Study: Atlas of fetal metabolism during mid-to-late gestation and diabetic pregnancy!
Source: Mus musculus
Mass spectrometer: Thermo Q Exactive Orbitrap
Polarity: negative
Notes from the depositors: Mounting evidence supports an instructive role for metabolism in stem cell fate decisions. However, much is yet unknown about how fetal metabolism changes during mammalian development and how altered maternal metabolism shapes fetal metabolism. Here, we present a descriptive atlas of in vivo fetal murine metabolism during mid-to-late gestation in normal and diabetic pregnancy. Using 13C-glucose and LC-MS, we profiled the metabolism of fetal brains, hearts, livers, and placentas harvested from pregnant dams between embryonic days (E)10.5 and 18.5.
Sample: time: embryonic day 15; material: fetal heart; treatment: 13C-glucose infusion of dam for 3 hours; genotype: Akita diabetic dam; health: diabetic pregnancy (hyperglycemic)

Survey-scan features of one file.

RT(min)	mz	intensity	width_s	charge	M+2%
15.69	333.8978	5.4e4	17	-	-
15.69	386.8794	5.4e4	13	-	-
15.69	470.8360	5.2e4	24	-	-
15.69	396.8604	4.9e4	17	-	-
15.69	564.7898	4.2e4	17	-	-
15.69	515.8295	3.8e4	17	-	-
15.69	462.8480	3.8e4	13	-	-
15.69	399.8692	3.6e4	13	-	-
15.69	548.8147	3.6e4	17	-	-
15.69	495.8347	3.5e4	17	-	-
15.69	485.8368	3.4e4	24	-	-
15.69	442.8511	3.2e4	17	-	-
15.69	313.9015	3.0e4	13	-	-
15.69	432.8570	2.7e4	24	-	-
15.69	544.8271	2.5e4	13	-	-
15.69	210.0795	2.4e4	17	-	-
15.69	346.8872	2.2e4	17	-	-
15.69	142.0496	1.9e4	17	-	-
15.74	348.3866	1.1e5	27	2	-
15.74	609.7883	6.7e4	30	-	-
15.74	505.8328	6.2e4	20	-	-
15.74	538.8192	4.9e4	20	-	-
15.74	694.7589	4.7e4	21	-	-
15.74	576.8005	4.6e4	24	-	-
15.74	452.8511	4.5e4	20	-	-
15.74	629.7815	3.8e4	13	-	-
15.74	558.8153	3.7e4	17	-	-
15.74	449.8427	3.6e4	13	-	-
15.74	767.7413	3.6e4	14	-	-
15.74	588.7940	3.2e4	27	-	-
15.74	788.7320	2.7e4	13	-	-
15.80	401.3685	1.4e5	27	-	-
15.80	368.3826	1.1e5	27	2	-
15.80	601.8032	8.1e4	24	-	-
15.80	707.7667	7.9e4	17	-	-
15.80	652.7878	6.9e4	24	-	-
15.80	560.3140	5.6e4	27	2	-
15.80	855.7222	3.8e4	14	-	-
15.80	810.7272	3.4e4	21	-	-
15.80	716.7546	3.3e4	14	-	-
15.80	789.7352	3.2e4	14	-	-
15.80	611.7970	2.8e4	17	-	-
15.80	664.7781	2.6e4	13	-	-
15.86	654.7857	1.9e5	24	-	-
15.86	484.8489	1.9e5	30	-	-
15.86	791.7368	1.9e5	17	-	-
15.86	526.8264	1.5e5	21	-	-
15.86	314.8990	1.4e5	27	-	-
15.86	453.8488	1.3e5	24	-	-
15.86	844.7182	1.2e5	21	-	-
15.86	802.7388	1.2e5	21	-	-
15.86	908.7044	1.1e5	21	-	-
15.86	683.4371	1.1e5	14	-	-
15.86	754.0798	1.1e5	14	-	-
15.86	897.7017	1.1e5	21	-	-
15.86	877.7045	9.9e4	21	1	-
15.86	732.0906	9.6e4	14	-	-
15.86	100.9803	9.4e4	24	-	-
15.86	666.2788	9.2e4	21	2	-
15.86	580.3108	8.9e4	17	2	-
15.86	983.6695	8.5e4	17	-	-
15.86	696.7735	8.4e4	17	-	-
15.86	789.4018	8.1e4	17	-	-
15.86	760.7492	7.7e4	17	-	-
15.86	613.2963	7.4e4	21	-	-
15.86	719.2604	7.0e4	21	2	-
15.86	838.0534	6.9e4	14	-	-
15.86	758.7499	6.5e4	24	-	-
15.86	767.4114	6.5e4	14	-	-
15.86	749.7585	6.4e4	21	-	-
15.86	686.2739	6.0e4	17	2	-
15.86	813.7316	6.0e4	14	-	-
15.86	950.6838	5.8e4	14	-	-
15.86	590.8136	5.5e4	20	-	-
15.86	643.7952	5.5e4	21	-	-
15.86	772.2425	4.8e4	14	2	-
15.86	970.6774	4.7e4	14	-	-
15.86	739.2559	4.7e4	17	-	-
15.86	860.0431	4.5e4	14	-	-
15.86	633.2923	4.0e4	21	-	-
15.86	938.6734	3.6e4	24	-	-
15.86	158.1255	2.7e4	190	-	-
15.91	100.9962	2.1e5	14	-	-
15.91	662.7717	9.6e4	27	-	-
15.91	688.7619	8.4e4	17	-	-
15.91	100.9708	6.6e4	30	-	-
15.91	865.3702	6.3e4	17	-	-
15.91	852.7091	6.0e4	24	-	-
15.91	866.7131	5.7e4	17	-	-
15.91	794.7263	5.6e4	17	-	-
15.91	905.6889	5.4e4	24	-	-
15.91	188.9282	5.4e4	24	-	-
15.91	100.9987	5.2e4	14	-	-
15.91	122.9474	4.7e4	14	-	-
15.91	160.9634	4.3e4	86	-	-
15.91	100.9767	4.2e4	31	-	-
15.91	864.7109	3.7e4	21	-	-
15.91	916.6901	3.4e4	17	-	-
15.91	303.9084	2.5e4	21	-	-
15.91	863.7064	2.3e4	17	-	-
